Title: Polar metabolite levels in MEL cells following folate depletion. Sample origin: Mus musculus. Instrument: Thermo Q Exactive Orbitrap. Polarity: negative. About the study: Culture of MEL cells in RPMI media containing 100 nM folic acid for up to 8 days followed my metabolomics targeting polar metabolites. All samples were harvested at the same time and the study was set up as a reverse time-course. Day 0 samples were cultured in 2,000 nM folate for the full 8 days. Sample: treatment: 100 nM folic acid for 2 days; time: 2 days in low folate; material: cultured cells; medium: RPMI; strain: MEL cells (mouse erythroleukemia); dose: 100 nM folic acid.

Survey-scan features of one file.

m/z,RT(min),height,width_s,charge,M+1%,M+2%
201.017,10.28,1.4e5,11,-,-,-
507.055,10.28,1.4e5,10,1,25,-
368.032,10.28,1.3e5,9,-,-,-
111.020,10.28,1.2e5,21,-,-,-
273.039,10.28,1.1e5,9,-,-,-
191.998,10.28,1.0e5,9,-,-,-
143.047,10.28,9.0e4,9,-,-,-
158.083,10.28,7.4e4,37,-,-,-
115.077,10.28,6.2e4,99,-,-,-
515.233,10.28,4.7e4,11,-,-,-
505.073,10.28,4.0e4,7,-,-,-
628.061,10.32,4.6e5,18,1,23,-
323.030,10.32,3.5e5,16,-,-,-
243.099,10.32,2.8e5,16,-,-,-
306.068,10.32,2.5e5,9,-,-,-
121.030,10.32,2.1e5,375,-,-,-
331.049,10.32,2.1e5,14,-,-,-
311.170,10.32,1.9e5,136,-,-,-
120.030,10.32,1.9e5,11,-,-,-
323.063,10.32,1.7e5,41,-,-,-
322.045,10.32,1.6e5,14,-,-,-
423.002,10.32,1.4e5,9,-,-,-
804.094,10.32,1.2e5,11,-,-,-
289.021,10.32,9.7e4,23,-,-,-
430.987,10.32,8.3e4,7,-,-,-
112.041,10.32,8.3e4,23,-,-,-
102.020,10.32,8.2e4,32,-,-,-
278.035,10.32,6.9e4,11,-,-,-
505.991,10.32,2.7e4,7,-,-,-
379.030,10.36,5.6e5,11,-,-,-
166.055,10.36,2.6e5,356,-,-,-
246.969,10.36,2.4e5,11,-,-,-
377.014,10.36,2.0e5,9,-,-,-
425.039,10.36,1.5e5,11,-,-,-
203.068,10.36,1.5e5,25,-,-,-
283.265,10.36,1.3e5,205,-,-,-
290.089,10.36,7.4e4,11,-,-,-
199.171,10.36,7.1e4,21,-,-,-
91.022,10.36,7.1e4,37,-,-,-
144.976,10.39,2.3e5,138,-,-,-
432.560,10.39,2.3e5,11,-,-,-
410.565,10.39,1.4e5,16,-,-,-
190.973,10.39,1.2e5,11,-,-,-
115.040,10.39,1.0e5,37,-,-,-
866.131,10.39,9.0e4,16,-,-,-
476.077,10.39,7.7e4,11,-,-,-
293.998,10.39,7.4e4,21,-,-,-
154.948,10.39,7.0e4,28,-,-,-
377.044,10.39,5.9e4,11,-,-,-
171.103,10.39,4.9e4,35,-,-,-
163.062,10.39,4.8e4,11,-,-,-
160.963,10.39,3.9e4,9,-,-,-
91.745,10.39,3.5e4,9,-,-,-
218.031,10.43,4.9e5,48,-,-,-
382.552,10.43,2.3e5,16,-,-,-
116.960,10.43,2.1e5,374,-,-,-
325.185,10.43,1.9e5,365,-,-,-
171.042,10.43,1.7e5,16,-,-,-
254.698,10.43,1.4e5,16,-,-,-
116.072,10.43,1.3e5,536,-,-,-
260.089,10.43,1.2e5,28,-,-,-
367.029,10.43,1.2e5,9,-,-,-
280.021,10.43,1.1e5,11,-,-,-
171.067,10.43,8.4e4,30,-,-,-
370.061,10.43,8.0e4,28,-,-,-
156.944,10.43,7.4e4,25,-,-,-
189.052,10.43,5.8e4,11,-,-,-
127.052,10.43,4.7e4,18,-,-,-
191.028,10.47,1.4e5,16,-,-,-
217.017,10.47,9.5e4,32,-,-,-
409.009,10.47,8.7e4,16,-,-,-
122.968,10.47,8.7e4,23,-,-,-
232.925,10.47,8.7e4,23,-,-,-
443.142,10.47,8.0e4,21,-,-,-
96.985,10.47,7.2e4,120,-,-,-
172.026,10.47,6.4e4,23,-,-,-
127.040,10.47,5.0e4,11,-,-,-
258.922,10.47,4.6e4,18,-,-,-
327.035,10.47,4.4e4,9,-,-,-
229.084,10.51,3.5e5,14,1,19,-
363.099,10.51,2.1e5,18,-,-,-
511.964,10.51,1.8e5,13,1,26,8
295.071,10.51,1.7e5,14,-,-,-
305.052,10.51,1.6e5,39,-,-,-
489.995,10.51,1.5e5,14,-,-,-
94.993,10.51,1.2e5,30,-,-,-
198.955,10.51,1.2e5,32,-,-,-
313.005,10.51,1.1e5,37,-,-,-
255.478,10.51,1.1e5,14,-,-,-
491.094,10.51,9.1e4,9,-,-,-
200.021,10.51,7.4e4,23,-,-,-
231.028,10.51,6.1e4,9,-,-,-
190.933,10.51,5.6e4,16,-,-,-
137.025,10.51,5.2e4,14,-,-,-
143.035,10.51,5.1e4,28,-,-,-
407.045,10.51,3.9e4,14,-,-,-
152.981,10.55,4.6e5,18,-,-,-
321.047,10.55,4.2e5,14,-,-,-
247.031,10.55,3.8e5,12,-,-,-
83.014,10.55,2.8e5,50,-,-,-
130.999,10.55,1.6e5,28,-,-,-
337.043,10.55,1.4e5,14,-,-,-
390.983,10.55,1.2e5,25,-,-,-
112.012,10.55,1.2e5,32,-,-,-
256.237,10.55,1.1e5,37,-,-,-
423.041,10.55,1.1e5,14,-,-,-
294.180,10.55,1.0e5,37,-,-,-
208.047,10.55,9.9e4,23,-,-,-
88.012,10.55,9.1e4,25,-,-,-
233.078,10.55,9.1e4,23,-,-,-
369.023,10.55,8.7e4,12,-,-,-
160.950,10.55,8.5e4,44,-,-,-
539.068,10.55,8.3e4,21,-,-,-
137.036,10.55,6.7e4,18,-,-,-
127.898,10.55,6.2e4,25,-,-,-
166.023,10.55,6.2e4,25,-,-,-
293.014,10.55,6.0e4,14,-,-,-
241.013,10.55,5.5e4,9,-,-,-
116.935,10.55,3.3e4,9,-,-,-
407.099,10.59,3.2e5,21,-,-,-
173.017,10.59,2.3e5,14,-,-,-
294.994,10.59,2.2e5,28,-,-,-
191.011,10.59,1.8e5,25,-,-,-
147.036,10.59,1.3e5,14,-,-,-
372.972,10.59,1.1e5,18,-,-,-
405.030,10.59,1.0e5,14,-,-,-
231.000,10.59,9.6e4,14,-,-,-
389.035,10.59,7.9e4,16,-,-,-
246.978,10.59,7.8e4,12,-,-,-
166.997,10.59,6.4e4,9,-,-,-
143.072,10.59,5.7e4,23,-,-,-
243.024,10.59,5.3e4,9,-,-,-
191.107,10.59,5.2e4,18,-,-,-
605.196,10.59,4.8e4,16,-,-,-
191.091,10.59,4.3e4,16,-,-,-
246.018,10.59,3.8e4,12,-,-,-
86.033,10.59,3.7e4,14,-,-,-
142.999,10.62,2.7e5,25,-,-,-
210.034,10.62,2.6e5,46,-,-,-
140.012,10.62,2.5e5,14,-,-,-
175.018,10.62,1.6e5,14,-,-,-
213.002,10.62,1.4e5,18,-,-,-
125.900,10.62,1.3e5,9,-,-,-
380.048,10.62,1.1e5,21,-,-,-
405.046,10.62,6.6e4,12,-,-,-
353.037,10.62,6.2e4,14,-,-,-
487.022,10.62,5.2e4,16,-,-,-
156.067,10.62,4.6e4,9,-,-,-
250.987,10.62,4.2e4,12,-,-,-
419.069,10.66,3.1e5,21,-,-,-
163.025,10.66,2.4e5,28,-,-,-
440.073,10.66,1.7e5,21,-,-,-
421.040,10.66,1.2e5,18,-,-,-
211.035,10.66,8.7e4,25,-,-,-
167.998,10.66,7.7e4,9,-,-,-
184.048,10.66,7.6e4,12,-,-,-
203.046,10.66,7.3e4,14,-,-,-
439.051,10.66,6.5e4,9,-,-,-
425.004,10.66,6.1e4,16,-,-,-
408.061,10.66,3.5e4,18,-,-,-
424.043,10.70,2.6e5,14,-,-,-
426.058,10.70,2.5e5,12,-,-,-
201.052,10.70,2.3e5,12,-,-,-
219.063,10.70,2.0e5,16,-,-,-
310.980,10.70,9.4e4,12,-,-,-
322.045,10.70,8.9e4,16,-,-,-
445.019,10.70,6.5e4,12,-,-,-
336.328,10.70,5.1e4,32,-,-,-
363.039,10.70,4.8e4,18,-,-,-
326.990,10.74,3.9e5,12,-,-,-
406.033,10.74,2.7e5,14,-,-,-
482.083,10.74,1.9e5,16,-,-,-
451.051,10.74,1.5e5,14,-,-,-
384.083,10.74,1.5e5,14,-,-,-
330.954,10.74,1.3e5,12,-,-,-
245.007,10.74,1.1e5,9,-,-,-
435.056,10.74,9.4e4,23,-,-,-
366.975,10.74,9.2e4,12,-,-,-
143.108,10.74,9.2e4,46,-,-,-
170.997,10.74,8.3e4,9,-,-,-
210.018,10.74,8.1e4,9,-,-,-
540.065,10.74,8.0e4,16,-,-,-
158.944,10.74,7.1e4,14,-,-,-
113.036,10.74,5.5e4,30,-,-,-
504.950,10.74,5.4e4,10,-,-,-
406.045,10.74,4.9e4,12,-,-,-
480.983,10.78,5.2e5,12,-,-,-
118.952,10.78,4.8e5,16,-,-,-
103.004,10.78,4.8e5,14,-,-,-
361.019,10.78,4.7e5,16,-,-,-
412.884,10.78,4.4e5,12,-,-,-
273.002,10.78,4.2e5,14,-,-,-
254.914,10.78,3.8e5,14,-,-,-
136.950,10.78,3.3e5,16,1,15,15
250.973,10.78,2.8e5,16,-,-,-
512.824,10.78,2.5e5,9,1,11,-
334.881,10.78,2.4e5,12,-,-,-
403.557,10.78,1.9e5,18,-,-,-
314.994,10.78,1.9e5,12,-,-,-
198.918,10.78,1.8e5,12,-,-,-
180.952,10.78,1.7e5,14,-,-,-
196.951,10.78,1.4e5,9,-,-,-
246.074,10.78,1.1e5,14,-,-,-
216.917,10.78,1.1e5,16,-,-,-
236.903,10.78,1.1e5,12,-,-,-
401.017,10.78,1.0e5,9,-,-,-
476.959,10.78,1.0e5,14,-,-,-
412.871,10.78,1.0e5,14,-,-,-
270.987,10.78,1.0e5,18,-,-,-
232.903,10.78,7.5e4,12,-,-,-
135.945,10.78,7.4e4,21,-,-,-
266.089,10.78,7.3e4,21,-,-,-
336.889,10.78,7.0e4,12,-,-,-
534.806,10.78,6.9e4,9,-,-,-
132.947,10.78,6.5e4,9,-,-,-
252.925,10.78,6.4e4,16,-,-,-
200.944,10.78,5.2e4,9,-,-,-
308.059,10.78,5.1e4,9,-,-,-
435.034,10.78,4.6e4,9,-,-,-
285.998,10.78,4.0e4,9,-,-,-
501.218,10.78,3.9e4,12,-,-,-
510.847,10.78,3.2e4,5,-,-,-
502.953,10.82,3.2e5,14,1,23,-
423.024,10.82,2.7e5,18,-,-,-
266.968,10.82,2.4e5,16,-,-,-
136.962,10.82,1.8e5,16,-,-,-
377.014,10.82,1.5e5,16,-,-,-
281.249,10.82,1.4e5,160,-,-,-
280.036,10.82,1.4e5,16,-,-,-
382.552,10.82,1.3e5,14,-,-,-
125.900,10.82,1.2e5,14,-,-,-
261.039,10.82,1.1e5,14,-,-,-
379.030,10.82,9.5e4,18,-,-,-
519.053,10.82,9.4e4,17,-,-,-
370.980,10.82,9.1e4,12,-,-,-
96.944,10.82,7.9e4,9,-,-,-
431.039,10.82,7.8e4,14,-,-,-
510.862,10.82,6.1e4,7,-,-,-
330.881,10.82,5.8e4,9,-,-,-
109.041,10.82,5.5e4,12,-,-,-
314.894,10.82,5.0e4,9,-,-,-
332.032,10.86,4.2e5,16,-,-,-
310.051,10.86,1.8e5,18,-,-,-
386.018,10.86,1.6e5,14,-,-,-
254.698,10.86,1.5e5,16,-,-,-
404.056,10.86,1.3e5,21,-,-,-
345.024,10.86,1.3e5,21,-,-,-
852.116,10.86,1.2e5,9,-,-,-
378.983,10.86,1.1e5,18,-,-,-
232.894,10.86,1.0e5,12,-,-,-
325.042,10.86,9.3e4,18,-,-,-
171.140,10.86,9.2e4,44,-,-,-
338.990,10.86,7.5e4,9,-,-,-
230.992,10.89,4.0e5,14,-,-,-
133.021,10.89,3.9e5,14,-,-,-
350.042,10.89,3.5e5,12,-,-,-
348.027,10.89,3.5e5,12,-,-,-
132.964,10.89,3.4e5,16,-,-,-
133.066,10.89,2.9e5,9,-,-,-
132.973,10.89,2.5e5,14,-,-,-
238.977,10.89,2.2e5,14,-,-,-
72.993,10.89,1.7e5,16,-,-,-
303.013,10.89,1.7e5,14,-,-,-
159.011,10.89,1.4e5,14,-,-,-
252.974,10.89,1.3e5,12,-,-,-
132.997,10.89,1.3e5,12,-,-,-
744.089,10.89,1.3e5,16,-,-,-
241.218,10.89,9.6e4,123,-,-,-
339.201,10.89,9.1e4,30,-,-,-
272.948,10.89,6.9e4,14,-,-,-
308.993,10.93,4.8e5,9,-,-,-
371.540,10.93,2.2e5,12,-,-,-
154.997,10.93,2.1e5,12,-,-,-
386.971,10.93,1.8e5,9,-,-,-
199.002,10.93,1.6e5,18,-,-,-
401.031,10.93,8.3e4,12,-,-,-
125.900,10.93,8.3e4,23,-,-,-
430.117,10.93,8.1e4,9,-,-,-
185.010,10.93,6.6e4,21,-,-,-
137.028,10.93,5.6e4,9,-,-,-
505.042,10.93,3.8e4,7,-,-,-
442.088,10.97,3.9e5,34,-,-,-
387.011,10.97,3.2e5,16,-,-,-
316.955,10.97,3.1e5,14,-,-,-
152.928,10.97,3.1e5,32,-,-,-
445.055,10.97,2.8e5,11,-,-,-
133.064,10.97,2.4e5,16,-,-,-
277.034,10.97,2.2e5,14,-,-,-
235.992,10.97,1.2e5,16,-,-,-
119.017,10.97,1.1e5,12,-,-,-
188.972,10.97,1.1e5,12,-,-,-
395.065,10.97,1.1e5,11,-,-,-
201.039,10.97,9.4e4,14,-,-,-
299.016,10.97,7.8e4,9,-,-,-
549.064,10.97,7.3e4,12,-,-,-
228.028,11.01,5.1e5,14,-,-,-
321.064,11.01,4.9e5,11,-,-,-
708.026,11.01,3.3e5,9,-,-,-
314.966,11.01,2.3e5,11,-,-,-
723.917,11.01,2.0e5,14,-,-,-
353.508,11.01,1.5e5,9,-,-,-
235.014,11.01,1.3e5,7,-,-,-
661.983,11.01,1.3e5,9,-,-,-
320.068,11.01,1.1e5,9,-,-,-
408.497,11.01,8.4e4,11,-,-,-
114.020,11.01,5.7e4,9,-,-,-
76.992,11.01,3.7e4,11,-,-,-
383.028,11.05,3.2e5,16,-,-,-
351.058,11.05,1.6e5,18,-,-,-
143.108,11.05,1.1e5,382,-,-,-
267.015,11.05,7.2e4,14,-,-,-
465.067,11.05,7.1e4,11,-,-,-
104.036,11.05,6.2e4,44,-,-,-
370.935,11.05,5.6e4,9,-,-,-
505.609,11.05,5.2e4,6,-,-,-
787.995,11.05,4.7e4,9,-,-,-
154.948,11.05,4.2e4,9,-,-,-
509.999,11.05,4.1e4,14,-,-,-
512.979,11.05,2.7e4,11,-,-,-
506.029,11.07,3.3e5,14,-,-,-
506.040,11.07,1.1e5,14,-,-,-
346.057,11.09,5.4e5,25,-,-,-
535.948,11.09,5.3e5,11,1,24,-
549.940,11.09,4.9e5,16,1,22,15
312.464,11.09,4.3e5,14,2,39,-
392.905,11.09,4.3e5,16,1,19,-
524.963,11.09,4.2e5,11,-,-,-
587.981,11.09,4.2e5,14,1,25,18
565.964,11.09,4.1e5,14,2,37,-
576.949,11.09,4.1e5,11,2,50,-
781.463,11.09,4.0e5,11,2,70,-
264.976,11.09,3.6e5,16,-,-,-
770.477,11.09,3.1e5,11,-,-,-
603.968,11.09,2.7e5,11,-,-,-
293.487,11.09,2.6e5,11,-,-,-
311.470,11.09,2.4e5,18,2,33,-
74.994,11.09,2.3e5,18,-,-,-
307.032,11.09,2.1e5,21,-,-,-
814.020,11.09,2.1e5,11,-,-,-
278.952,11.09,2.1e5,14,-,-,-
660.005,11.09,1.6e5,11,-,-,-
770.979,11.09,1.4e5,9,-,-,-
276.981,11.09,1.4e5,14,-,-,-
563.937,11.09,1.4e5,11,-,-,-
281.464,11.09,1.3e5,11,-,-,-
567.939,11.09,1.2e5,11,-,-,-
274.141,11.09,1.2e5,14,-,-,-
271.966,11.09,1.2e5,11,-,-,-
623.949,11.09,1.0e5,14,-,-,-
272.481,11.09,9.8e4,11,-,-,-
513.975,11.09,9.4e4,17,-,-,-
290.968,11.09,9.0e4,11,-,-,-
539.450,11.09,8.0e4,11,2,100,-
466.004,11.09,7.7e4,14,-,-,-
169.099,11.09,7.3e4,57,-,-,-
252.993,11.09,6.6e4,9,-,-,-
703.996,11.09,6.5e4,11,-,-,-
506.295,11.09,5.5e4,9,-,-,-
401.059,11.09,5.4e4,11,-,-,-
501.219,11.09,5.0e4,9,-,-,-
322.997,11.09,4.3e4,11,-,-,-
217.036,11.12,3.8e5,14,-,-,-
535.038,11.12,3.8e5,14,-,-,-
203.068,11.12,3.0e5,16,-,-,-
792.052,11.12,2.8e5,11,-,-,-
558.914,11.12,2.3e5,14,-,-,-
561.949,11.12,2.2e5,14,-,-,-
583.918,11.12,2.2e5,11,-,-,-
158.926,11.12,2.0e5,18,-,-,-
641.916,11.12,1.6e5,14,-,-,-
184.002,11.12,1.5e5,14,-,-,-
476.991,11.12,1.5e5,14,2,50,-
465.477,11.12,1.5e5,9,-,-,-
417.023,11.12,1.4e5,14,-,-,-
536.448,11.12,1.3e5,11,2,101,-
260.861,11.12,1.3e5,14,-,-,-
800.007,11.12,8.0e4,9,-,-,-
126.500,11.12,7.8e4,11,-,-,-
291.455,11.12,7.1e4,11,-,-,-
421.105,11.12,6.5e4,14,-,-,-
135.945,11.12,6.3e4,83,-,-,-
506.363,11.12,5.9e4,13,-,-,-
810.993,11.12,5.9e4,9,-,-,-
570.965,11.12,5.7e4,9,-,-,-
505.624,11.12,4.4e4,5,-,-,-
439.098,11.16,1.6e5,11,-,-,-
418.469,11.16,1.4e5,9,-,-,-
538.950,11.16,1.3e5,14,-,-,-
265.148,11.16,9.8e4,72,-,-,-
168.013,11.16,6.5e4,65,-,-,-
305.069,11.16,5.8e4,16,-,-,-
144.067,11.16,3.3e4,12,-,-,-
282.523,11.20,3.3e5,14,2,33,-
272.000,11.20,3.0e5,16,-,-,-
330.949,11.20,1.4e5,14,-,-,-
387.035,11.20,1.2e5,14,-,-,-
226.997,11.20,1.1e5,18,-,-,-
323.029,11.20,1.0e5,14,-,-,-
135.082,11.20,7.7e4,14,-,-,-
735.985,11.20,7.4e4,12,-,-,-
